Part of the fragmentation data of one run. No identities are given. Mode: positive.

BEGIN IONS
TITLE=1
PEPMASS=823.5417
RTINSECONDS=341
391.2856 88
413.2667 60
429.2369 46
431.2452 106
435.2498 324
437.2316 75
447.2474 51
449.2630 125
465.2526 166
466.2557 46
467.2645 129
625.3804 81
806.5193 51
806.5608 45
819.4916 63
820.5054 88
821.5256 999
823.5385 774
END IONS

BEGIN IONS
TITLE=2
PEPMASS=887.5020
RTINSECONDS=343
142.9385 326
357.2808 65
417.3374 64
428.2513 59
478.2129 77
501.2233 320
511.2010 115
527.1995 306
529.2156 369
533.2180 60
545.2111 999
546.2139 269
547.2225 530
548.2231 126
563.2163 152
565.2405 68
595.3452 70
885.4849 78
END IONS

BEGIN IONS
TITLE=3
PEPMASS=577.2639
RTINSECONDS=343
149.1334 55
163.1502 51
203.1785 68
272.9963 62
397.2420 452
398.2423 144
415.2533 586
416.2572 157
417.1300 60
431.1465 67
433.2639 491
495.2093 975
496.2092 198
497.2060 59
513.2217 999
514.2239 287
515.2223 109
531.2263 82
END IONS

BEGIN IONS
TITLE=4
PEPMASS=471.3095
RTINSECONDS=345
96.0875 24
117.0715 28
149.0976 24
289.2122 32
411.2466 20
414.2619 25
427.2145 33
431.2489 33
445.2271 30
453.3038 27
469.2971 57
471.3090 999
END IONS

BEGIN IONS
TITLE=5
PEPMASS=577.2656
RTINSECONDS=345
154.9322 61
177.1640 68
203.1799 69
319.1543 77
351.1809 60
397.2409 244
398.2432 142
415.2534 597
416.2554 223
433.2649 217
434.2553 56
495.2105 690
496.2103 203
497.2161 82
513.2200 999
514.2229 251
515.2234 63
531.2274 112
END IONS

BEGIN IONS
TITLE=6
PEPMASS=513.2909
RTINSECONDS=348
113.0599 79
121.1023 62
147.1180 73
161.1314 98
162.1190 60
197.0147 56
255.2113 999
256.2151 122
397.3058 104
398.3179 71
429.2326 116
445.2327 54
447.2421 189
449.2450 96
471.3100 122
511.3356 54
END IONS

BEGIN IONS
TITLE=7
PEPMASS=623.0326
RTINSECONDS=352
329.9588 39
331.9536 83
351.9629 40
353.9570 43
373.9634 35
393.9700 168
413.9814 91
415.9743 81
455.9894 154
457.9803 42
475.9968 162
477.9898 290
478.9991 38
540.0057 907
541.0081 107
558.0167 278
559.0198 51
623.0333 999
END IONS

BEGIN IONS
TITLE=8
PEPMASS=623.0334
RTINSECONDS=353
289.9451 36
291.9349 48
331.9542 102
351.9610 101
353.9573 38
393.9719 187
395.9692 56
413.9756 141
415.9722 153
455.9887 143
457.9795 52
475.9945 217
477.9889 285
494.0071 36
540.0060 816
541.0109 104
558.0155 273
623.0333 999
END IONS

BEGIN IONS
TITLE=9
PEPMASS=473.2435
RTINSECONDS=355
80.9474 42
99.0806 34
126.0300 31
149.1336 37
161.1331 32
395.2244 244
404.7315 32
413.2356 315
414.2393 63
415.2776 59
422.2453 35
431.2475 817
432.2469 35
440.2551 48
449.2554 999
450.2653 84
467.2675 232
471.3134 63
END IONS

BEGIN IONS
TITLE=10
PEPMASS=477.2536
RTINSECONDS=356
157.1024 21
161.1314 21
165.0919 43
395.2247 193
396.2277 68
411.2223 22
413.2382 308
414.2422 132
415.2444 24
431.2467 658
432.2488 254
433.2533 26
449.2557 999
450.2637 275
451.2632 41
467.2664 158
468.2687 39
END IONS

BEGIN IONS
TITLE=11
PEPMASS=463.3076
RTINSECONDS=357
107.0844 59
120.9671 99
133.1058 69
145.1036 94
147.1144 68
159.1175 163
191.1040 70
199.1519 69
253.1952 568
254.1996 185
271.2050 999
272.2069 270
289.2167 513
299.2547 129
379.2460 68
431.2496 102
449.2648 97
450.2581 66
END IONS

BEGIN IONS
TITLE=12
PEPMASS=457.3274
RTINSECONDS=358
81.0692 52
121.1012 69
159.1140 40
232.1856 41
247.1704 46
357.2819 113
413.2382 87
415.2812 999
416.2870 376
417.2825 63
431.2488 108
432.2496 70
433.2827 134
434.2903 41
435.1868 87
437.2635 64
449.2558 109
457.3252 115
END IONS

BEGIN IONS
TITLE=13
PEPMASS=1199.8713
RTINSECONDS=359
415.2824 817
416.2859 205
417.2905 34
433.2925 108
434.2977 25
608.4196 33
608.9209 36
807.5744 999
808.5786 544
809.5822 154
810.5846 31
END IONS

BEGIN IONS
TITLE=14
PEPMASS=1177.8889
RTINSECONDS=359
339.2693 20
357.2792 617
358.2830 160
359.2867 24
375.2898 325
376.2930 85
393.3008 54
767.5837 96
768.5879 47
785.5929 999
786.5963 525
787.5994 163
788.6028 25
END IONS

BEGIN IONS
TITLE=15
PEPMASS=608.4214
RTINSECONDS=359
339.2690 45
357.2791 999
358.2821 245
359.2874 34
375.2894 20
394.2649 24
403.2669 58
403.7702 35
412.2744 75
412.7760 58
421.2784 45
421.7802 25
431.2444 41
449.2589 71
467.2679 35
599.4132 31
599.9174 35
608.4194 147
END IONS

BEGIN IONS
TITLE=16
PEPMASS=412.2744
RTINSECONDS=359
109.1000 29
135.1167 38
147.1163 39
149.1322 57
161.1333 42
175.1492 48
195.1385 30
201.1619 31
215.1815 29
221.1529 57
247.1695 49
275.2015 56
321.2586 38
339.2704 34
357.2789 999
358.2820 297
359.2828 32
395.2277 51
END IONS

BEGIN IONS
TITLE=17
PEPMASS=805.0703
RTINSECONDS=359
357.2787 42
415.2825 999
416.2855 209
417.2888 27
433.2928 129
434.2966 32
608.4197 326
608.9214 239
609.4229 107
609.9241 32
END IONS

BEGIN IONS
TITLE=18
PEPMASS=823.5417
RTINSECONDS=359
357.2794 76
427.2005 31
429.1843 34
431.2517 328
432.2546 154
433.2494 28
434.2501 36
437.1888 26
437.2805 26
449.2591 103
450.2613 38
467.2719 134
618.9044 30
627.3904 134
627.8958 120
628.3974 45
628.8897 37
823.5413 999
END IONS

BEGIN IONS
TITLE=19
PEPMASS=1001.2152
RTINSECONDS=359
357.2792 20
608.4202 999
608.9211 764
609.4229 323
609.9240 107
610.4225 43
610.9203 32
785.5912 23
804.5665 153
805.0676 137
805.5710 87
806.0742 42
823.5449 23
END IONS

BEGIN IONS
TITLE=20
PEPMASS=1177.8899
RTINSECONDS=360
339.2686 31
357.2794 868
358.2828 244
359.2859 31
375.2898 477
376.2934 125
393.3002 86
394.3038 21
767.5822 138
768.5863 72
769.5901 21
785.5938 999
786.5967 657
787.5999 182
788.6049 28
END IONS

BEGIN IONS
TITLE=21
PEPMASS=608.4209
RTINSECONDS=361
339.2697 53
357.2789 999
358.2826 241
359.2857 38
403.2664 58
403.7702 35
412.2737 91
412.7759 50
421.2775 53
421.7799 28
431.2451 43
449.2576 87
450.2611 24
467.2665 48
590.4080 22
599.4120 46
599.9165 41
608.4191 153
END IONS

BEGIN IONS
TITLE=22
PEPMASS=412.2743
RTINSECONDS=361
107.0853 32
135.1162 50
147.1168 34
149.1337 35
161.1335 38
163.1489 39
175.1487 45
195.1386 57
215.1806 58
221.1548 51
235.1696 34
247.1693 49
261.1884 46
275.2015 51
339.2679 53
357.2794 999
358.2820 252
395.2247 50
END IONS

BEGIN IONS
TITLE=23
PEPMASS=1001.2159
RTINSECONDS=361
607.4130 26
608.4201 999
608.9213 809
609.4227 332
609.9257 123
610.4180 50
785.5944 21
804.5656 103
805.0676 126
805.5698 70
806.0718 24
823.5428 23
END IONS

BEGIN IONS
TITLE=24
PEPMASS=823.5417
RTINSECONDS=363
357.2801 158
415.2877 43
429.2271 47
431.2484 161
433.2558 41
435.7657 106
436.2620 120
437.2667 117
447.2416 63
449.2577 221
450.2605 65
467.2683 86
609.9073 41
627.3963 217
627.8937 224
628.3915 97
821.5222 71
823.5404 999
END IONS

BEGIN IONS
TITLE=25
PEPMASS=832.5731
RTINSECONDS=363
268.2625 42
299.2591 666
300.2611 163
357.2802 255
358.2845 81
379.2229 47
383.3320 62
422.2660 261
423.2652 73
435.7671 45
436.2629 44
437.1960 75
437.2632 193
438.2697 44
440.2770 999
441.2814 232
627.3872 37
757.5076 42
END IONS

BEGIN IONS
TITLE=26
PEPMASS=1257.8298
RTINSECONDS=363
415.2882 68
473.2405 999
473.3218 972
474.2459 280
474.3253 246
475.2399 215
476.2353 96
807.5754 95
808.5781 95
823.5378 64
865.5293 358
865.6169 414
866.5383 262
866.6237 311
867.5402 143
867.6202 115
868.5421 87
870.5123 66
END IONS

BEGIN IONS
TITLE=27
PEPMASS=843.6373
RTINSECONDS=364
201.1636 27
355.2631 35
357.2787 196
358.2836 45
375.2808 28
395.2904 107
396.3039 32
397.3103 977
398.3124 301
413.3040 50
414.3058 31
415.3201 999
416.3217 317
417.3387 37
431.3168 31
433.3387 32
452.2707 60
826.6238 27
END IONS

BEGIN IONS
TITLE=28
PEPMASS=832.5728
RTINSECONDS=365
299.2586 388
300.2681 88
357.2761 131
358.2846 57
379.2234 67
383.3326 75
401.3432 50
411.2072 41
422.2694 251
423.2683 85
437.2190 55
437.2600 160
440.2764 999
441.2777 229
442.2854 43
473.3233 56
829.5558 48
830.5621 35
END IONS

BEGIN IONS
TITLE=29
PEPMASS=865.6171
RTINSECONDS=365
306.2850 22
357.2845 28
415.3128 28
471.3076 110
472.3070 30
473.2417 63
473.3237 999
474.2505 54
474.3285 261
475.2343 40
475.3306 75
491.3361 25
823.5349 20
END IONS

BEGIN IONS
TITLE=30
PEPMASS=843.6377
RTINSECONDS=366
357.2787 85
395.2922 75
397.3120 770
398.3148 208
413.3072 84
415.3206 999
416.3253 254
417.3298 69
576.3145 53
704.1478 59
705.7315 47
734.0179 65
END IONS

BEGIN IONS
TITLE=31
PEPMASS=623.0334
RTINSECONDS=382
289.9432 51
331.9585 58
351.9648 75
353.9531 39
393.9719 159
413.9755 93
415.9714 106
455.9860 139
475.9953 154
477.9875 290
540.0063 761
541.0056 82
558.0165 256
559.0212 48
623.0310 999
END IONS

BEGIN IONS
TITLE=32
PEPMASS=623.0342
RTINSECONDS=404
195.9602 39
289.9455 84
290.9273 45
291.9385 50
331.9543 75
351.9611 52
393.9679 143
413.9774 83
415.9722 154
455.9873 171
457.9824 71
475.9933 167
477.9921 318
539.2701 48
540.0066 858
541.0129 127
558.0186 273
623.0314 999
END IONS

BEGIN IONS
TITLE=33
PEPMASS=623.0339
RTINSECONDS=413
291.9384 49
331.9542 69
351.9596 70
353.9555 67
393.9701 190
413.9783 94
415.9716 114
455.9860 145
457.9827 54
475.9929 216
477.9892 382
540.0084 862
541.0062 92
558.0158 243
623.0319 999
END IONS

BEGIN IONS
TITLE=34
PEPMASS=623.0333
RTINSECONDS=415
125.9919 46
331.9523 89
351.9569 44
391.9771 37
393.9709 103
413.9732 64
415.9731 117
455.9864 175
457.9839 52
475.9906 142
477.9886 308
478.9875 42
540.0082 870
541.0101 119
558.0164 249
623.0310 999
END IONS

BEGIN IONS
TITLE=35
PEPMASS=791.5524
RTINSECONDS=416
357.2830 29
359.2930 92
397.2367 22
415.2515 292
416.2531 75
433.2625 498
434.2694 129
451.2737 999
452.2774 236
453.2793 42
755.5289 37
773.5408 34
791.5486 800
END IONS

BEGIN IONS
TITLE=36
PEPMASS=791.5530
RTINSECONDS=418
357.2772 62
358.2828 23
359.2953 53
360.2970 24
415.2520 223
416.2579 77
433.2628 345
434.2631 106
451.2722 999
452.2755 248
453.2755 39
457.2839 25
621.4129 20
791.5486 743
END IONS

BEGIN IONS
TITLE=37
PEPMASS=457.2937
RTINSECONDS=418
80.9479 91
81.0704 48
165.0910 43
189.1297 41
203.1435 38
207.1439 35
249.1856 42
397.2398 358
398.2445 89
399.2342 49
415.2524 361
433.2639 463
434.2682 115
451.2750 472
452.2805 111
453.2842 35
455.2851 35
457.2930 999
END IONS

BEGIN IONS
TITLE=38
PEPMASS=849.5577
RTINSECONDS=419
357.2846 27
451.2741 24
452.2740 48
457.2973 50
473.2575 742
474.2615 195
475.2716 58
491.2669 999
492.2718 237
493.2774 71
493.3011 80
495.2661 22
509.2696 41
770.9362 24
849.5587 89
END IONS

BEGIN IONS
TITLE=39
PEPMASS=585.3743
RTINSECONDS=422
133.0866 82
163.0005 55
177.1104 81
485.7794 50
525.8306 49
558.0129 52
582.3649 92
582.8768 51
585.3713 999
END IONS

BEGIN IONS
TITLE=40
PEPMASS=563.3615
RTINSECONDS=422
205.1214 57
291.2473 50
475.5743 47
477.2271 59
484.2375 53
495.2487 46
507.2695 64
512.3279 74
525.3188 52
560.2792 76
561.3658 92
563.3592 999
END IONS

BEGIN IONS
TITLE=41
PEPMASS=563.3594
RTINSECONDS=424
137.1249 52
177.1134 114
178.1164 61
210.1273 83
213.1255 59
221.1446 61
331.1707 61
338.9339 53
396.0757 52
474.2601 55
512.3192 70
512.8247 71
560.3477 91
560.7844 57
561.3877 69
563.3589 999
END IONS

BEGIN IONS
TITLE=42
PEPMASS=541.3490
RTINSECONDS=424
89.0577 98
177.1108 71
357.2845 51
450.0441 60
490.8114 110
503.2571 62
538.3430 104
539.2845 106
541.3432 999
END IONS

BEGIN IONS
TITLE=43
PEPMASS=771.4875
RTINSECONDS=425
116.9853 41
177.1047 59
184.0787 43
335.2188 40
693.4866 41
771.4866 999
END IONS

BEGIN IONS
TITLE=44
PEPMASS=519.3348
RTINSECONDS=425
271.0746 47
468.2967 58
469.3052 71
499.3303 85
517.2989 52
517.3538 197
519.3296 999
END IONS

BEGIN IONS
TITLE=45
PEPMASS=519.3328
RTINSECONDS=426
184.0731 162
246.0702 48
263.0474 49
391.2026 75
473.3563 50
499.3446 106
500.3399 61
516.3255 61
516.8279 65
517.3505 251
519.3337 999
END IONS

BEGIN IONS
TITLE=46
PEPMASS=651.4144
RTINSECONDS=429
127.1484 54
177.1107 94
188.1010 59
221.1390 47
232.1346 36
337.1788 36
345.2328 50
355.1967 59
466.7794 36
517.1851 42
618.3673 35
648.4188 72
648.4796 61
648.9351 65
649.4520 71
651.4122 999
END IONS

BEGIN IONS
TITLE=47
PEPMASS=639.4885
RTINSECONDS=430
321.2105 99
339.2214 580
340.2248 122
341.2262 48
357.2318 999
358.2349 203
375.2408 394
376.2428 64
377.2481 23
607.3812 32
639.4873 311
END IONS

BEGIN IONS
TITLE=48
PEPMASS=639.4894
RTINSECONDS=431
111.1166 23
145.1035 23
321.2126 79
339.2215 858
340.2234 171
341.2308 28
357.2317 999
358.2341 242
359.2314 51
361.2299 22
375.1967 22
375.2434 481
376.2442 145
379.2400 26
459.1897 25
607.3898 34
636.3588 21
639.4883 209
END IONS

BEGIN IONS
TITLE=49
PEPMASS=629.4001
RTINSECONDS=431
89.0593 94
133.0856 97
144.0764 40
146.0538 33
177.1133 73
188.1046 43
199.1262 31
217.0447 30
232.1280 35
279.2049 39
324.2538 30
385.2607 37
527.3101 35
621.1229 30
626.3961 31
626.9436 39
629.3976 999
END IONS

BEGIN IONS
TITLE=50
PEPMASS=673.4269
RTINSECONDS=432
89.0588 58
133.0857 93
144.0787 50
166.0923 47
177.1133 74
188.1034 37
221.1364 30
243.1550 34
279.2029 37
287.1827 30
375.2516 45
512.3331 34
576.2096 36
662.4359 41
670.3551 35
670.4146 90
670.9551 66
673.4234 999
END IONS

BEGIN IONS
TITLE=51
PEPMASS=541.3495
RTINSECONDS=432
87.0429 20
89.0611 27
133.0852 82
144.0773 54
199.1255 19
345.2400 42
357.2826 42
447.2087 26
493.3037 27
538.3298 23
539.3413 24
541.3436 999
END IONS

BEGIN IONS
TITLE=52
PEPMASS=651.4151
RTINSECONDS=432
117.0869 25
133.0875 50
155.1012 22
166.0892 35
177.1121 45
188.1093 24
307.1740 23
593.8588 28
615.3255 24
648.8901 31
648.9282 29
649.4492 425
649.5939 22
651.4125 999
END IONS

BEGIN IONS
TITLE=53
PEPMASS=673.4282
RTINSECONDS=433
89.0577 70
133.0849 137
188.1051 57
219.1243 25
254.1408 47
265.1684 30
377.2170 34
561.6074 30
599.6949 28
609.0019 25
646.1843 26
670.4104 45
670.9476 57
671.4520 58
671.9059 52
673.4252 999
END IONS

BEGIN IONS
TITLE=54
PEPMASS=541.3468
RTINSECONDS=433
89.0604 25
133.0851 91
140.0709 19
345.2320 25
377.2137 24
419.2506 18
447.2225 24
497.3228 20
538.3337 21
538.8422 27
541.3450 999
END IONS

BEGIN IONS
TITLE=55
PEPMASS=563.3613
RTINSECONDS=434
89.0600 39
133.0875 41
166.0901 32
177.1096 56
413.3439 22
560.3511 52
560.8540 40
561.3954 580
563.3607 999
END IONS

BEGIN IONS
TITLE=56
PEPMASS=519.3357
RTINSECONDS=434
89.0605 28
122.0628 25
144.0762 26
155.1014 29
188.1046 22
472.2725 26
511.2395 20
517.2958 101
517.3702 766
519.3320 999
END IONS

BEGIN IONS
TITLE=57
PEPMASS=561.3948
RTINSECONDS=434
220.9310 64
333.1867 75
535.2999 82
536.2914 136
555.3193 77
559.6884 95
561.3991 999
END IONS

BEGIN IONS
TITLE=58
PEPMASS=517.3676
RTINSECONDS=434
89.0594 44
99.9878 49
133.0842 49
176.9874 41
195.0024 38
251.0302 51
323.2283 56
324.9156 43
348.9089 37
365.2471 39
517.3708 999
END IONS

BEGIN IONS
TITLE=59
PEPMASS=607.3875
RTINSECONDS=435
89.0607 47
124.0823 22
133.0869 86
144.0824 20
146.0949 16
177.1131 52
289.1622 25
377.2239 20
393.2238 17
505.7826 31
604.0677 22
604.3793 62
604.9173 29
605.4236 164
607.3849 999
END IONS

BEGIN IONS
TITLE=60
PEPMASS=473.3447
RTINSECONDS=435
305.1512 37
320.2188 37
397.2771 40
412.2294 37
413.2369 56
431.2328 40
473.3449 999
END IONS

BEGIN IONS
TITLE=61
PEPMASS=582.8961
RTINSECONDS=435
85.1031 357
87.0441 525
89.0607 413
133.0868 999
144.0748 375
155.0975 504
166.0943 357
177.1140 839
179.1348 254
199.0952 327
221.1369 469
243.1541 366
301.2176 297
455.3246 336
581.3146 344
END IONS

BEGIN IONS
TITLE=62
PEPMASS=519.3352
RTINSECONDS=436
85.1039 27
89.0586 62
133.0844 38
142.0629 20
176.9983 24
251.0285 38
317.1356 32
416.2930 25
424.5014 21
516.8373 38
517.2955 77
517.3719 374
519.3310 999
END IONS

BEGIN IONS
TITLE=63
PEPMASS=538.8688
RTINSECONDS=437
80.9490 110
89.0601 374
124.0787 142
133.0848 248
141.1678 154
166.0923 124
177.1108 187
200.9474 121
210.1172 159
474.4886 114
505.2836 124
537.2472 999
END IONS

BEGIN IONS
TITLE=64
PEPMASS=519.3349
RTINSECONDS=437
85.0996 12
89.0589 29
102.0699 18
133.0846 48
144.0792 28
166.0925 18
177.1137 37
188.1039 14
210.1187 17
251.0274 16
425.2375 17
481.3734 20
499.3334 30
516.3239 25
516.8295 13
517.2888 40
517.3729 51
519.3335 999
END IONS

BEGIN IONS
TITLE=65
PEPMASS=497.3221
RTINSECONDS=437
71.0844 25
89.0601 27
98.9858 25
133.0869 84
155.0109 80
177.1134 31
363.1715 19
431.2574 19
437.2908 18
451.2565 19
494.3094 56
494.8160 38
495.3129 19
497.3198 999
END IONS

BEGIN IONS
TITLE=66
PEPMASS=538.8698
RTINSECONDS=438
89.0589 301
133.0877 830
144.0763 386
166.0900 291
177.1123 999
210.1184 359
262.9207 203
301.2177 200
357.2743 478
481.3706 305
536.4885 224
537.2451 870
537.3057 335
537.3589 230
END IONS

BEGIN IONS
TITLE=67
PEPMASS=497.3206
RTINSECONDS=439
67.0561 17
89.0591 69
133.0860 77
155.0095 56
188.1089 19
413.2453 16
431.2449 18
449.2696 20
472.2924 17
479.3750 16
494.3048 34
494.8135 32
495.3254 16
497.3218 999
END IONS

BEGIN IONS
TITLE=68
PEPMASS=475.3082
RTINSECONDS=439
89.0591 48
133.0857 77
163.1087 24
177.1126 27
303.2343 22
472.3044 77
472.8052 23
473.2998 33
473.3488 89
475.3060 999
END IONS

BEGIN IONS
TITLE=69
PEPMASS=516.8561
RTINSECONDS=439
133.0861 919
144.0803 436
166.0890 999
177.1134 563
210.1171 477
366.8446 339
447.2413 540
465.2595 345
484.3532 356
499.3317 362
506.6044 413
515.3082 333
END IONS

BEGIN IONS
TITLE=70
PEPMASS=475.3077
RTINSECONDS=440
89.0586 56
133.0828 31
165.0908 27
177.1137 24
195.1346 22
231.1010 22
274.9842 22
472.2929 30
472.7945 33
473.3442 304
475.3055 999
END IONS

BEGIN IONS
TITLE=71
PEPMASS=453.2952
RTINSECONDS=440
80.9485 50
225.0061 50
305.1121 50
355.2108 76
437.3092 67
450.7879 111
453.2918 999
END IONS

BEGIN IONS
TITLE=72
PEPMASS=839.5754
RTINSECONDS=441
337.2526 60
412.2844 47
413.2809 60
485.3547 37
839.5685 999
END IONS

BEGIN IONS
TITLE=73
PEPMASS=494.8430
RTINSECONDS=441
85.1035 999
166.0909 950
254.8832 735
411.3377 852
416.2163 803
END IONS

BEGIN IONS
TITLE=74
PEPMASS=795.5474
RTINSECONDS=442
606.7177 36
644.0009 40
674.9745 43
791.6008 41
795.5408 999
END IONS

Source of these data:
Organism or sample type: Homo sapiens
Acquired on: maXis
Preparation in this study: Fecal extracts analysed by C18 reversed-phase UHPLC coupled to a high-resolution Q-Exactive mass spectrometer.
This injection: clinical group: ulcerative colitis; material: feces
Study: IBD Severity Part 2 Human Samples
Tags: Human, IBD, Fecal, Serum
